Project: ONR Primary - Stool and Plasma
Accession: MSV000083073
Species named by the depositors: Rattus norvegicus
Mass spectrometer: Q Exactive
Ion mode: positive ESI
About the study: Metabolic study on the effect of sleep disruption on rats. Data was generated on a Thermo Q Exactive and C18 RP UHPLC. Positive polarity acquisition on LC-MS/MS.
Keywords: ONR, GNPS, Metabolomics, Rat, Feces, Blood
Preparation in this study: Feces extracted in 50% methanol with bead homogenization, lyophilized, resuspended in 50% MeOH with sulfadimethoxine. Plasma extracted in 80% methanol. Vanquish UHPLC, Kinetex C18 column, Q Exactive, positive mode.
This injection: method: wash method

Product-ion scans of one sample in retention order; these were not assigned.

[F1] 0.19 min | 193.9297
strong (>30%): 188.924 135.044 193.930
medium (5-30%): 170.914 58.066 170.973
weak (<5%): 113.964 142.978 141.970 84.960

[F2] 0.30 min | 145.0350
strong (>30%): 122.019
medium (5-30%): 121.966 84.960 55.935 118.967 90.948 97.008 98.097 145.035
weak (<5%): 59.941

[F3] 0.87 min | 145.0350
strong (>30%): 122.019
medium (5-30%): 121.966 84.960 55.935 90.948 118.967 98.097 97.008
weak (<5%): 145.035 72.938

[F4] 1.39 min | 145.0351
strong (>30%): 122.019
medium (5-30%): 121.966 84.960 97.008 55.935 98.097 118.968 90.948
weak (<5%): 62.930 72.938

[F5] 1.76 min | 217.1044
strong (>30%): 217.105 157.026
medium (5-30%): 158.029 92.935 199.879
weak (<5%): 195.205 52.026 52.903

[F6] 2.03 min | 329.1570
strong (>30%): 329.156
medium (5-30%): 264.873 254.888 226.892 197.079 282.883 242.192 56.898 52.914

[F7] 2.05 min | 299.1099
strong (>30%): 299.110 213.074 195.062
medium (5-30%): 253.880 197.891 215.901 162.843 282.207 64.898

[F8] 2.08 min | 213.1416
strong (>30%): 213.142
medium (5-30%): 145.043 129.048 195.131 197.110 149.940 179.100
weak (<5%): 131.027 147.022 131.930

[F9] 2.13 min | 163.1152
strong (>30%): 113.964 131.974 72.938
medium (5-30%): 90.948 154.990
weak (<5%): 133.953 108.958 139.982 55.935 79.021

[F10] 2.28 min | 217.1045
strong (>30%): 217.104
medium (5-30%): 123.024
weak (<5%): 121.029 92.053 199.074 147.973 187.972 181.232

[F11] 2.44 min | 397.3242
strong (>30%): 379.314 397.325
medium (5-30%): 380.316 71.066

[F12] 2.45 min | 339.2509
strong (>30%): 339.250
medium (5-30%): 157.031 226.027 114.937 269.944 253.855 83.086

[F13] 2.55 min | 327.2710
strong (>30%): 95.016 327.273
medium (5-30%): 77.006 113.027 307.881 205.788 81.071 89.061 78.096 177.021

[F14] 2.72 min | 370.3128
strong (>30%): 136.042
medium (5-30%): 370.313 95.016 118.032
weak (<5%): 137.042 96.925 114.091 162.140 89.060 128.969

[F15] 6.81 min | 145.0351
strong (>30%): 122.019
medium (5-30%): 121.966 84.960 55.935 97.008 90.948
weak (<5%): 145.035 102.970 118.968 98.097

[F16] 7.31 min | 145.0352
strong (>30%): 122.019
medium (5-30%): 84.960 121.966 97.008
weak (<5%): 98.097 118.968 90.948 145.035 55.935 72.938

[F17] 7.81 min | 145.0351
strong (>30%): 122.019
medium (5-30%): 84.960 121.966 98.097 97.008 118.968 55.935 145.035
weak (<5%): 90.948 102.971

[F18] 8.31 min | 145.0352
strong (>30%): 122.019
medium (5-30%): 121.967 84.960 97.008 98.097
weak (<5%): 145.035 118.968 102.971 90.948 55.935

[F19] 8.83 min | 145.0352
strong (>30%): 122.019
medium (5-30%): 84.960 121.966 97.008 118.967
weak (<5%): 145.035 102.971 98.097 120.981 135.008

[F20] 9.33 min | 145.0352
strong (>30%): 122.019
medium (5-30%): 84.960 121.966 97.008 98.097
weak (<5%): 145.035 118.967 102.971 55.935 90.948

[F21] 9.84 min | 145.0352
strong (>30%): 122.019
medium (5-30%): 121.966 84.960 145.035 97.008
weak (<5%): 118.968 102.971 98.097 90.948 55.935

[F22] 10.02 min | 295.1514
strong (>30%): 295.152
medium (5-30%): 237.110 274.765 275.984 193.173 112.025 165.894 183.858 272.015 128.122

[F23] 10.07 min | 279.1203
strong (>30%): 279.121
medium (5-30%): 221.115 80.948
weak (<5%): 81.099 65.078

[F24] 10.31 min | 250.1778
strong (>30%): 250.177
medium (5-30%): 226.953 107.086 189.234 95.085 208.944
weak (<5%): 129.041 123.081 118.113 133.959

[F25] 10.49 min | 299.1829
strong (>30%): 299.183
medium (5-30%): 282.278 253.177
weak (<5%): 145.930 164.016 85.950 50.075

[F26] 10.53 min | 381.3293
strong (>30%): 381.329
medium (5-30%): 145.043 129.048 225.251 363.319 297.781

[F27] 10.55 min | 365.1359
strong (>30%): 365.136
medium (5-30%): 261.893 154.047 259.114 61.994 137.856 86.896 138.055 75.914 71.018

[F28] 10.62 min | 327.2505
strong (>30%): 95.016 327.247
medium (5-30%): 77.006 310.310 113.026 57.071 69.071
weak (<5%): 309.261 89.060 97.102

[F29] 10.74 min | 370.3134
strong (>30%): 136.042
medium (5-30%): 370.314 95.016 118.032 86.962 117.136 103.129 91.058

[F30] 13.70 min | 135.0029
strong (>30%): 123.964 64.928
medium (5-30%): 64.931

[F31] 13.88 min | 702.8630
strong (>30%): 226.951 158.964 90.977
medium (5-30%): 362.925 430.906 469.353 355.712 430.050 106.885 167.108

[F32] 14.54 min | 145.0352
strong (>30%): 122.019
medium (5-30%): 84.960 121.966 97.008 145.035
weak (<5%): 102.971 140.030 104.009 120.981 123.023

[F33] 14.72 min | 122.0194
strong (>30%): 122.019 72.938
medium (5-30%): 97.008 90.948 116.966 113.964
weak (<5%): 108.959 55.935 99.004 78.998

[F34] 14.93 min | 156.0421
strong (>30%): 156.042 113.964 72.938 131.974
medium (5-30%): 90.948 74.097 115.964 130.063 132.959 132.976

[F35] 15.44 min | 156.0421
strong (>30%): 113.964 156.042 131.974 72.938
medium (5-30%): 90.948 115.964 74.097 130.063 132.976 108.959

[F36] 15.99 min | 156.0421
strong (>30%): 113.964 156.042 131.974 72.938
medium (5-30%): 90.948 115.964 74.097 108.959 130.063 114.965
